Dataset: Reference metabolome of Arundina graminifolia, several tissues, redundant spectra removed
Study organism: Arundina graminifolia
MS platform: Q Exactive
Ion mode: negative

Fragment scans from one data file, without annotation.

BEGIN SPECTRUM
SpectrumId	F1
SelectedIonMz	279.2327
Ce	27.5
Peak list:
m=69.720 i=21
m=279.233 i=999
END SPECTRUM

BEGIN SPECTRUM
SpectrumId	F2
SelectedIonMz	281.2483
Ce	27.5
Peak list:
m=59.014 i=10
m=70.064 i=11
m=71.014 i=5
m=281.248 i=999
END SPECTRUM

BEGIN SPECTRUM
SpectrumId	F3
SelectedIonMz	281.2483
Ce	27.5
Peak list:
m=59.014 i=19
m=116.929 i=9
m=281.248 i=999
END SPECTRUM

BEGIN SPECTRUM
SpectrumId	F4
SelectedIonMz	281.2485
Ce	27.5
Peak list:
m=123.095 i=5
m=281.249 i=999
END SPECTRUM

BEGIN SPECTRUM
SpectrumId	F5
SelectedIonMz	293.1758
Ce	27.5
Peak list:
m=71.014 i=75
m=177.092 i=63
m=192.116 i=49
m=205.123 i=69
m=220.147 i=454
m=221.155 i=999
m=222.158 i=55
m=236.105 i=691
m=237.108 i=42
m=293.177 i=56
END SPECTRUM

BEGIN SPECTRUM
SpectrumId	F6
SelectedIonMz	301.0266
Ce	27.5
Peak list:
m=59.014 i=941
m=69.911 i=20
m=115.025 i=126
m=117.004 i=82
m=157.036 i=27
m=159.015 i=999
m=160.016 i=57
m=201.025 i=239
m=259.016 i=34
m=301.027 i=459
END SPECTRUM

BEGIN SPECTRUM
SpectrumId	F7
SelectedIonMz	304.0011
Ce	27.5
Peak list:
m=59.014 i=26
m=61.988 i=999
m=160.016 i=10
m=161.012 i=11
m=161.989 i=197
m=162.991 i=10
m=204.000 i=43
m=304.000 i=126
END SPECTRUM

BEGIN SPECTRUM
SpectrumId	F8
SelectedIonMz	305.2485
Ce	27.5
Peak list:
m=59.014 i=5
m=70.510 i=16
m=305.248 i=999
END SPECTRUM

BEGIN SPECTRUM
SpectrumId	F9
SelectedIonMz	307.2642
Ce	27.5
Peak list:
m=59.014 i=6
m=135.045 i=33
m=179.035 i=27
m=307.264 i=999
END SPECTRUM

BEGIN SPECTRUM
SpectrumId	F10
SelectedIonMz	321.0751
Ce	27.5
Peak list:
m=59.014 i=985
m=71.014 i=951
m=85.029 i=833
m=87.009 i=589
m=106.952 i=399
m=113.025 i=482
m=115.004 i=999
m=129.020 i=583
m=141.019 i=410
m=283.104 i=520
END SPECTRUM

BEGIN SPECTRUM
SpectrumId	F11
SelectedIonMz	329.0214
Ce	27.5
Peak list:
m=59.014 i=428
m=117.005 i=114
m=159.015 i=591
m=160.016 i=47
m=168.999 i=40
m=170.979 i=223
m=187.010 i=999
m=188.008 i=85
m=201.025 i=130
m=274.993 i=107
END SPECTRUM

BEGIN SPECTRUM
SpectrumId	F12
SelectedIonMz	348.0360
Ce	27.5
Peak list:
m=56.855 i=120
m=59.014 i=209
m=61.988 i=999
m=69.230 i=443
m=69.234 i=724
m=71.013 i=113
m=71.236 i=118
m=71.797 i=116
m=98.199 i=218
m=138.514 i=117
END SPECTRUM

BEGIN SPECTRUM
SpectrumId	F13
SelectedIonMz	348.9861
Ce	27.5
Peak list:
m=61.988 i=999
m=162.985 i=19
m=206.974 i=711
m=207.975 i=58
END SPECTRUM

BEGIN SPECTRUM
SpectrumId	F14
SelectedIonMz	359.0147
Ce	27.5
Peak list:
m=59.014 i=889
m=157.036 i=33
m=174.992 i=206
m=201.026 i=257
m=217.003 i=999
m=256.876 i=57
m=274.887 i=83
m=298.887 i=49
m=316.898 i=116
m=359.015 i=46
END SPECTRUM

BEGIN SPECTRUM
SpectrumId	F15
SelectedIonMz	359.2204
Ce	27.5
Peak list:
m=59.014 i=213
m=70.887 i=16
m=277.217 i=999
m=278.221 i=118
m=359.221 i=167
END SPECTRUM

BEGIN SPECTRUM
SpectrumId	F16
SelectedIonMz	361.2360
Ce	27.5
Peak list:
m=59.014 i=195
m=279.233 i=999
m=280.236 i=125
m=361.236 i=158
END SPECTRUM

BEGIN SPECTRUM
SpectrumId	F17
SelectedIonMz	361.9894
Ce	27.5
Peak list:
m=59.014 i=92
m=61.988 i=999
m=204.000 i=42
m=217.003 i=20
m=218.006 i=25
m=219.007 i=16
m=219.978 i=468
m=220.997 i=35
m=319.979 i=15
m=361.986 i=42
END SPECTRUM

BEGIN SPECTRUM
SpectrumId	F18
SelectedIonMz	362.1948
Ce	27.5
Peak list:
m=61.988 i=999
m=69.970 i=18
m=362.197 i=27
END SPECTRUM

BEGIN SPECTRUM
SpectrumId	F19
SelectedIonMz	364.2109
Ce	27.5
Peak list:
m=59.014 i=14
m=61.988 i=999
m=364.212 i=25
END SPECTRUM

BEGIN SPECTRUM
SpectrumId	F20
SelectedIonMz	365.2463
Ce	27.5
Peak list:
m=59.014 i=998
m=62.932 i=277
m=64.933 i=295
m=101.024 i=303
m=173.114 i=292
m=176.984 i=283
m=208.918 i=301
m=283.264 i=999
m=349.152 i=317
END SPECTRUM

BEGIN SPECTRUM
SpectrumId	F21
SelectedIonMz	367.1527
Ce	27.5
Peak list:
m=59.014 i=999
m=71.014 i=617
m=85.030 i=290
m=92.060 i=260
m=108.883 i=261
m=119.050 i=355
m=163.040 i=307
m=194.836 i=257
m=367.151 i=541
END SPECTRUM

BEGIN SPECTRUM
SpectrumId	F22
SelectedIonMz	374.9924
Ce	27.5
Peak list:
m=59.014 i=609
m=60.017 i=11
m=61.988 i=13
m=132.982 i=16
m=157.000 i=11
m=174.992 i=239
m=201.025 i=11
m=217.003 i=999
m=218.006 i=31
m=374.993 i=53
END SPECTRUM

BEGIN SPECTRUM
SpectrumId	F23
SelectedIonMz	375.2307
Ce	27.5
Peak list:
m=59.014 i=999
m=96.960 i=273
m=293.178 i=389
m=305.011 i=253
END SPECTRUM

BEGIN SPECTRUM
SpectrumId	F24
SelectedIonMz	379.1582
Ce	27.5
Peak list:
m=61.988 i=22
m=99.926 i=760
m=100.926 i=51
m=100.934 i=32
m=115.921 i=356
m=116.929 i=999
m=117.929 i=59
m=335.168 i=16
m=375.127 i=15
m=379.158 i=542
END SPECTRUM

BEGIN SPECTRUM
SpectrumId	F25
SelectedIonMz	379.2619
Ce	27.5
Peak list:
m=71.564 i=700
m=95.446 i=755
m=97.811 i=619
m=101.154 i=619
m=104.191 i=747
m=104.252 i=636
m=105.309 i=661
m=111.045 i=999
m=130.721 i=612
m=285.821 i=663
END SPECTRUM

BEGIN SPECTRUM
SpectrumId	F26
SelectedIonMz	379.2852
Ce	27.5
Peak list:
m=59.014 i=12
m=61.988 i=32
m=96.960 i=15
m=116.929 i=17
m=279.232 i=12
m=294.089 i=24
m=295.088 i=102
m=347.258 i=89
m=363.152 i=144
m=379.285 i=999
END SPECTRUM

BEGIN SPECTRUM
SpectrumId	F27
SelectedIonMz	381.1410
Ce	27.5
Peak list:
m=59.014 i=16
m=61.988 i=85
m=74.991 i=299
m=75.962 i=33
m=91.022 i=439
m=93.001 i=144
m=159.085 i=999
m=160.087 i=55
m=161.064 i=103
m=365.111 i=25
END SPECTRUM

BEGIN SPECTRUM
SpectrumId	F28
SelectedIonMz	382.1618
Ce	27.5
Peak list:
m=59.014 i=19
m=61.988 i=999
m=71.014 i=18
m=89.025 i=13
m=129.103 i=31
m=147.045 i=16
m=164.071 i=35
m=171.114 i=25
m=233.165 i=28
m=319.166 i=103
END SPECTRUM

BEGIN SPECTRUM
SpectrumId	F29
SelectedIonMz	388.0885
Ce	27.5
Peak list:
m=61.988 i=999
m=69.584 i=36
END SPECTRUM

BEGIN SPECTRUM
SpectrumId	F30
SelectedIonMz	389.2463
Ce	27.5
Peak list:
m=59.014 i=999
m=61.988 i=548
m=199.073 i=511
m=214.147 i=519
m=228.158 i=519
m=277.214 i=464
END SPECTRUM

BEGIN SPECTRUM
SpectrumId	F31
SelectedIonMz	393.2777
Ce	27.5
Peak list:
m=61.988 i=380
m=96.960 i=385
m=113.996 i=999
m=129.048 i=252
m=180.057 i=301
m=223.119 i=286
m=309.176 i=265
m=337.308 i=365
m=365.305 i=530
m=377.378 i=317
END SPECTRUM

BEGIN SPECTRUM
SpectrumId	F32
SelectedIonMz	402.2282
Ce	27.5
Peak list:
m=61.988 i=999
m=116.929 i=80
m=121.030 i=84
m=146.966 i=653
m=157.011 i=87
END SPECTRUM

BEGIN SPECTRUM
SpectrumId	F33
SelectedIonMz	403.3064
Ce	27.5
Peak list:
m=59.014 i=195
m=61.988 i=999
m=254.181 i=22
m=276.190 i=28
m=307.845 i=25
END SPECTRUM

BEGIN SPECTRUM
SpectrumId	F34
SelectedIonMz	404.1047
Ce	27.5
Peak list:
m=61.988 i=999
END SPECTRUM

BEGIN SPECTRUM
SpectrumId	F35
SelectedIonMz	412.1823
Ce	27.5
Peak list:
m=61.988 i=999
m=70.878 i=28
m=72.101 i=11
m=263.896 i=14
END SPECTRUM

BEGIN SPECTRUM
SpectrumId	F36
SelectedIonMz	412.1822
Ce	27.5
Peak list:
m=59.014 i=13
m=61.988 i=999
m=98.207 i=13
END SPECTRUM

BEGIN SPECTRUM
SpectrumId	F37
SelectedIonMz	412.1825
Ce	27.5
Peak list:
m=59.014 i=11
m=61.988 i=216
m=117.035 i=161
m=131.014 i=33
m=163.040 i=15
m=173.024 i=73
m=175.004 i=112
m=249.055 i=10
m=293.046 i=999
END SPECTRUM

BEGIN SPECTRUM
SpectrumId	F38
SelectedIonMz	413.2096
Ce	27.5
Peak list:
m=59.014 i=51
m=78.959 i=59
m=152.996 i=283
m=277.217 i=999
m=278.220 i=127
m=413.209 i=70
END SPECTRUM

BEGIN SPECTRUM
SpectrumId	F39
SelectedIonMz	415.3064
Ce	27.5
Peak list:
m=50.284 i=40
m=59.014 i=999
m=59.701 i=42
m=70.290 i=88
m=70.294 i=150
m=129.434 i=48
END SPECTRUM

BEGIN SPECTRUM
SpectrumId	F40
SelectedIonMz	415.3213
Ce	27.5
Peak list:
m=59.014 i=18
m=87.009 i=8
m=205.217 i=5
m=208.103 i=6
m=279.226 i=7
m=279.270 i=9
m=323.260 i=6
m=341.270 i=14
m=385.274 i=10
m=415.322 i=999
END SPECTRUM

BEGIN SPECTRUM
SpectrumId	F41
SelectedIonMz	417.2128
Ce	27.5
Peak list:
m=59.014 i=999
m=61.988 i=35
m=71.014 i=44
m=89.024 i=19
m=101.024 i=23
m=165.033 i=16
m=241.049 i=30
m=242.051 i=16
m=256.074 i=74
m=271.097 i=74
END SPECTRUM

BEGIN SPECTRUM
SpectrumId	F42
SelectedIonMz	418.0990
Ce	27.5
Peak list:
m=59.014 i=27
m=61.988 i=999
END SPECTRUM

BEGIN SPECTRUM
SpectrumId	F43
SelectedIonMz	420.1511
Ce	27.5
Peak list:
m=59.014 i=23
m=61.988 i=999
END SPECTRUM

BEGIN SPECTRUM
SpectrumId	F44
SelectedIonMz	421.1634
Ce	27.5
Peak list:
m=61.988 i=123
m=71.050 i=82
m=164.929 i=93
m=228.100 i=101
m=379.984 i=93
m=404.736 i=112
m=421.164 i=999
END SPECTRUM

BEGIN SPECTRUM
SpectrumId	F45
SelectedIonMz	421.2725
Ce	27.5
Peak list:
m=59.014 i=286
m=61.988 i=999
m=80.965 i=717
m=111.044 i=249
m=130.013 i=262
m=153.056 i=520
m=236.293 i=291
m=293.244 i=275
END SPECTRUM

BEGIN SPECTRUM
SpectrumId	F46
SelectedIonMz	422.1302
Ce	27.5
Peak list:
m=59.014 i=113
m=61.988 i=999
m=71.014 i=44
m=101.025 i=24
m=125.024 i=19
m=197.046 i=25
m=198.050 i=21
m=311.104 i=19
m=329.116 i=22
m=363.166 i=46
END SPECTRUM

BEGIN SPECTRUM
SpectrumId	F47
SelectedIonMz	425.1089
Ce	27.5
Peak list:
m=59.014 i=999
m=61.988 i=83
m=87.009 i=23
m=91.055 i=47
m=133.066 i=28
m=161.061 i=53
m=163.040 i=50
m=175.024 i=41
m=219.051 i=98
m=223.061 i=122
END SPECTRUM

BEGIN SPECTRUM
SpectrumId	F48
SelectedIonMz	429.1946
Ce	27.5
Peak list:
m=99.926 i=51
m=100.934 i=37
m=115.921 i=999
m=116.921 i=62
m=116.929 i=58
m=132.923 i=11
m=172.955 i=50
m=429.195 i=37
END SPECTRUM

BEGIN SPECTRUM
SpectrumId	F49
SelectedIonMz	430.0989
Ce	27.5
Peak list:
m=59.014 i=50
m=61.988 i=999
m=71.014 i=12
m=89.025 i=10
END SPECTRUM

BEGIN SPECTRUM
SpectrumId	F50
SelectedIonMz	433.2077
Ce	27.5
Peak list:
m=59.014 i=999
m=71.014 i=37
m=101.025 i=27
m=213.056 i=171
m=241.051 i=318
m=256.074 i=559
m=257.077 i=47
m=271.098 i=622
m=272.101 i=63
m=373.223 i=60
END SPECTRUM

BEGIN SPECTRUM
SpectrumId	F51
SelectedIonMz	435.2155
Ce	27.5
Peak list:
m=50.949 i=392
m=53.982 i=452
m=59.014 i=999
m=71.014 i=508
m=324.799 i=460
END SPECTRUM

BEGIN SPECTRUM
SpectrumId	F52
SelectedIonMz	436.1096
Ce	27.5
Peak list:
m=59.014 i=24
m=61.988 i=999
m=71.014 i=10
m=89.025 i=16
m=137.025 i=16
m=178.027 i=25
m=193.051 i=67
m=256.071 i=15
m=274.080 i=23
m=373.114 i=12
END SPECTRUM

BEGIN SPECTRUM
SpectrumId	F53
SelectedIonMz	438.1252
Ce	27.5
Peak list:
m=61.988 i=999
m=69.935 i=12
m=78.959 i=47
m=96.960 i=63
m=96.970 i=100
END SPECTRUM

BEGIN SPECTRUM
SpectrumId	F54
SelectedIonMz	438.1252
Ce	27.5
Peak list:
m=61.988 i=999
m=69.720 i=25
m=96.970 i=10
END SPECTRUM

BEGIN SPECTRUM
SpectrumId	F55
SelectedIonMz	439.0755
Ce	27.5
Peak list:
m=78.959 i=355
m=79.957 i=18
m=96.960 i=999
m=96.970 i=777
END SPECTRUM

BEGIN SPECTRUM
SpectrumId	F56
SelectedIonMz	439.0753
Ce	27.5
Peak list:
m=78.959 i=93
m=79.957 i=26
m=96.960 i=999
m=96.969 i=176
END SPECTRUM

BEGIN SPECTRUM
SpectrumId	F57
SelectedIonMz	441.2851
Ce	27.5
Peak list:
m=96.960 i=86
m=101.886 i=52
m=160.842 i=99
m=161.046 i=177
m=162.839 i=137
m=279.233 i=999
m=280.237 i=123
m=295.205 i=53
m=387.316 i=52
m=400.869 i=49
END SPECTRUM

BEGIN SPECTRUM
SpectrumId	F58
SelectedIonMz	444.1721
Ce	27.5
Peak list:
m=59.014 i=14
m=61.988 i=999
m=96.009 i=10
m=114.020 i=14
m=129.104 i=10
m=131.047 i=19
m=168.115 i=13
m=281.198 i=28
m=299.210 i=13
END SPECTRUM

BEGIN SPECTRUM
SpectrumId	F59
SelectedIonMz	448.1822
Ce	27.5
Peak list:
m=59.014 i=223
m=61.988 i=999
m=71.014 i=37
m=89.025 i=29
m=151.004 i=29
m=269.045 i=59
m=299.056 i=37
m=300.059 i=90
m=327.051 i=39
m=328.054 i=174
END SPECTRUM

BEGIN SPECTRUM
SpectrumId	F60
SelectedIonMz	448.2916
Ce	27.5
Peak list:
m=61.988 i=999
m=78.959 i=53
m=110.985 i=59
m=167.012 i=44
m=185.022 i=21
m=208.119 i=10
m=214.181 i=10
m=255.234 i=12
m=280.237 i=33
m=281.248 i=637
END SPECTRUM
